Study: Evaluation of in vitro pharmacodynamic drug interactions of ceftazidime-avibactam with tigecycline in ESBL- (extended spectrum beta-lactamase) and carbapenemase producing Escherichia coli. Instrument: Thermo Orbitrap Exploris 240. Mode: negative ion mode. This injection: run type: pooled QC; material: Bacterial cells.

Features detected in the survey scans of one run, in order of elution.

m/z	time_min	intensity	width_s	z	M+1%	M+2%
182.9219	8.37	4.1e5	16	-	-	-
138.8603	8.37	1.9e5	12	-	-	-
201.0258	8.37	1.3e5	41	1	14	-
136.8634	8.41	9.8e5	18	-	-	-
89.0245	8.42	1.1e6	7	-	-	-
73.0296	8.42	2.8e5	3	-	-	-
225.7961	8.43	2.0e6	26	-	-	-
61.0182	8.44	1.9e6	4	-	-	-
83.0252	8.46	5.8e5	11	-	-	-
61.9884	8.47	2.3e6	6	-	-	-
73.0296	8.50	2.6e5	7	-	-	-
89.0245	8.53	1.0e6	7	-	-	-
217.0033	8.54	7.3e5	49	-	-	-
112.9858	8.54	4.6e5	11	-	-	-
65.0146	8.54	1.4e5	49	-	-	-
283.2645	8.56	1.9e5	52	-	-	-
170.8335	8.58	1.6e6	4	-	-	-
60.0174	8.60	2.3e6	3	-	-	-
241.2176	8.60	1.1e5	51	-	-	-
61.0182	8.62	1.9e6	2	-	-	-
73.0296	8.62	2.9e5	8	-	-	-
208.9349	8.62	1.0e5	18	-	-	-
170.8335	8.63	2.1e6	3	1	4	-
141.0171	8.63	2.0e6	5	-	-	-
155.0020	8.63	2.9e5	38	-	-	-
127.8976	8.63	1.8e5	4	-	-	-
83.0252	8.65	5.0e5	3	-	-	-
176.8263	8.65	1.6e5	6	-	-	-
61.0182	8.66	1.9e6	8	-	-	-
212.8350	8.66	3.8e5	33	1	4	101
171.8343	8.66	1.1e5	4	-	-	-
123.9023	8.67	1.5e6	6	-	-	-
136.8634	8.67	1.4e6	14	-	-	-
125.9005	8.67	5.6e5	32	-	-	-
172.8323	8.67	2.7e5	12	-	-	-
179.0384	8.67	1.1e5	14	-	-	-
134.8948	8.68	3.7e5	6	-	-	-
216.8305	8.69	1.4e5	33	-	-	-
168.8365	8.70	1.7e6	11	-	-	-
138.8604	8.70	2.4e5	21	-	-	-
136.8919	8.71	1.5e5	7	-	-	-
197.8525	8.71	1.4e5	11	1	9	29
174.8292	8.73	5.1e5	11	-	-	-
134.8948	8.73	4.4e5	3	-	-	-
167.8370	8.73	3.1e5	11	-	-	-
169.8339	8.73	2.3e5	11	-	-	-
174.8274	8.73	2.0e5	11	1	19	95
116.9288	8.73	1.1e5	12	-	-	-
195.8555	8.73	1.1e5	11	-	-	-
171.8320	8.73	1.0e5	3	-	-	-
221.8008	8.74	2.2e6	3	-	-	-
180.9238	8.76	7.9e5	3	-	-	-
182.9219	8.76	3.4e5	3	-	-	-
119.9472	8.76	2.7e5	11	-	-	-
116.9727	8.77	6.1e5	2	-	-	-
247.8433	8.77	1.7e5	4	-	-	-
244.0554	8.77	1.7e5	2	-	-	-
245.8452	8.77	1.7e5	5	-	-	-
221.0310	8.78	9.5e5	2	-	-	-
159.0778	8.78	4.8e5	4	-	-	-
585.3436	8.78	2.5e5	2	-	-	-
85.0296	8.78	1.7e5	2	-	-	-
352.2137	8.78	1.5e5	2	-	-	-
403.0008	8.79	1.0e6	4	1	12	-
320.9973	8.79	4.7e5	3	-	-	-
156.9125	8.79	4.4e5	4	-	-	-
241.0809	8.79	3.2e5	3	-	-	-
112.9227	8.79	1.4e5	4	-	-	-
227.2019	8.79	1.2e5	52	-	-	-
61.2263	8.80	1.0e6	2	-	-	-
567.0063	8.80	6.9e5	6	-	-	-
112.9857	8.80	6.3e5	12	-	-	-
348.9670	8.80	2.7e5	14	-	-	-
196.9945	8.80	2.6e5	3	-	-	-
102.9570	8.80	2.5e5	2	-	-	-
158.9393	8.80	2.1e5	6	-	-	-
472.0038	8.80	2.1e5	3	-	-	-
280.9788	8.81	1.1e6	10	-	-	-
118.9697	8.81	1.1e6	6	-	-	-
364.9794	8.81	8.8e5	4	-	-	-
282.9758	8.81	4.9e5	7	-	-	-
866.0321	8.81	2.9e5	5	-	-	-
363.9861	8.81	2.5e5	3	-	-	-
526.9880	8.82	1.3e6	7	-	-	-
305.0333	8.82	8.9e5	11	-	-	-
523.0012	8.82	8.0e5	12	-	-	-
141.0109	8.82	6.0e5	8	-	-	-
620.0228	8.83	1.3e6	11	-	-	-
358.9954	8.83	1.1e6	8	-	-	-
790.0337	8.83	9.7e5	7	-	-	-
872.0364	8.83	8.4e5	9	-	-	-
79.4496	8.83	6.4e5	9	-	-	-
608.9909	8.83	5.8e5	11	-	-	-
690.9936	8.83	4.1e5	10	-	-	-
528.9848	8.83	3.5e5	12	-	-	-
76.2563	8.83	3.3e5	4	-	-	-
772.9959	8.83	2.5e5	3	-	-	-
140.9939	8.84	1.8e6	8	-	-	-
440.9986	8.84	7.6e5	15	-	-	-
446.9822	8.84	5.7e5	7	-	-	-
96.7576	8.84	4.7e5	6	-	-	-
605.0040	8.84	4.4e5	13	-	-	-
117.2585	8.84	3.2e5	12	-	-	-
826.0193	8.84	2.7e5	4	-	-	-
117.2574	8.84	2.3e5	11	-	-	-
137.7592	8.84	2.1e5	3	-	-	-
427.0190	8.84	1.8e5	4	-	-	-
362.9824	8.85	2.3e6	11	-	-	-
444.9852	8.85	1.8e6	9	-	-	-
70.3380	8.85	1.5e6	9	-	-	-
865.0285	8.85	1.0e6	11	-	-	-
879.5456	8.85	9.8e5	9	2	104	-
831.0350	8.85	8.7e5	11	2	78	-
276.9919	8.85	6.0e5	13	-	-	-
790.5359	8.85	3.0e5	9	-	-	-
867.0220	8.85	2.9e5	7	-	-	-
293.0120	8.85	2.7e5	8	-	-	-
727.0191	8.85	2.2e5	9	-	-	-
253.2175	8.85	2.0e5	56	-	-	-
171.0277	8.85	2.0e5	6	-	-	-
783.0256	8.86	1.6e6	12	1	23	-
610.9872	8.86	2.9e5	7	-	-	-
194.9888	8.86	2.6e5	6	-	-	-
99.0064	8.86	1.4e5	6	-	-	-
797.5433	8.87	9.9e5	6	-	-	-
390.0345	8.87	5.2e5	10	-	-	-
76.2565	8.87	4.1e5	3	-	-	-
687.0065	8.87	4.0e5	11	-	-	-
824.0279	8.87	1.9e5	6	-	-	-
292.0110	8.88	1.3e6	14	-	-	-
756.0396	8.88	1.0e6	11	2	69	-
305.0970	8.88	6.2e5	14	-	-	-
387.1321	8.88	6.0e5	12	-	-	-
457.0187	8.88	5.9e5	12	-	-	-
305.0081	8.88	5.8e5	9	-	-	-
387.0530	8.88	3.4e5	7	-	-	-
305.0417	8.88	3.1e5	6	-	-	-
621.0244	8.88	2.9e5	15	-	-	-
180.9570	8.88	2.4e5	9	-	-	-
850.0222	8.89	3.2e5	5	-	-	-
223.0273	8.90	4.6e5	13	-	-	-
96.7576	8.90	4.0e5	5	-	-	-
872.5381	8.91	5.0e5	9	-	-	-
749.0318	8.91	5.0e5	8	-	-	-
172.9581	8.91	3.4e5	11	-	-	-
223.0654	8.91	2.3e5	14	-	-	-
82.0031	8.91	1.8e5	7	-	-	-
198.9757	8.92	2.5e5	5	-	-	-
210.0079	8.93	2.7e5	13	-	-	-
666.0687	8.95	4.4e5	7	-	-	-
748.0712	8.95	3.4e5	7	-	-	-
498.0562	8.96	4.0e5	6	-	-	-
141.0239	8.96	3.8e5	16	-	-	-
334.0499	8.96	3.6e5	7	-	-	-
158.9393	8.96	2.7e5	11	-	-	-
194.9888	8.96	1.6e5	9	-	-	-
338.0571	8.97	1.1e6	7	-	-	-
170.0437	8.97	7.9e5	6	-	-	-
416.0535	8.97	4.1e5	6	-	-	-
580.0585	8.97	2.4e5	7	-	-	-
554.0067	8.97	2.0e5	4	-	-	-
141.0214	8.98	2.0e6	4	-	-	-
92.0476	8.98	1.3e6	9	-	-	-
420.0604	8.98	1.2e6	6	-	-	-
584.0658	8.98	9.0e5	5	-	-	-
502.0632	8.98	7.9e5	7	-	-	-
88.0405	8.98	5.9e5	6	-	-	-
256.0539	8.98	4.6e5	5	-	-	-
141.0312	8.98	2.9e5	6	-	-	-
141.0255	8.98	2.8e5	15	-	-	-
662.0618	8.98	2.5e5	8	-	-	-
568.0096	8.98	2.3e5	8	-	-	-
656.9964	8.98	2.3e5	15	-	-	-
472.0040	8.98	1.7e5	11	-	-	-
850.5256	8.98	1.4e5	6	-	-	-
149.9448	8.98	1.2e5	7	-	-	-
649.0091	8.99	5.1e5	9	-	-	-
320.9972	8.99	4.3e5	26	-	-	-
386.9202	8.99	2.6e5	4	-	-	-
96.7575	8.99	2.4e5	4	-	-	-
738.9998	8.99	1.4e5	11	-	-	-
119.0172	9.00	6.9e5	28	-	-	-
112.9858	9.00	4.2e5	24	-	-	-
143.0239	9.00	1.9e5	6	-	-	-
171.0277	9.00	1.2e5	7	-	-	-
141.0410	9.02	8.6e5	3	-	-	-
485.0035	9.02	7.0e5	16	-	-	-
305.0429	9.02	1.3e5	4	-	-	-
843.0162	9.02	1.1e5	6	-	-	-
143.9916	9.03	8.7e5	24	-	-	-
345.0161	9.03	2.7e5	14	-	-	-
410.9880	9.03	1.5e5	4	-	-	-
140.9942	9.04	9.8e5	9	-	-	-
470.9878	9.04	1.8e5	18	-	-	-
727.0191	9.04	1.5e5	9	-	-	-
158.9106	9.04	1.5e5	4	-	-	-
569.0929	9.04	1.2e5	4	-	-	-
196.9945	9.05	4.4e5	9	-	-	-
147.9467	9.05	3.6e5	14	-	-	-
390.0013	9.05	2.8e5	16	-	-	-
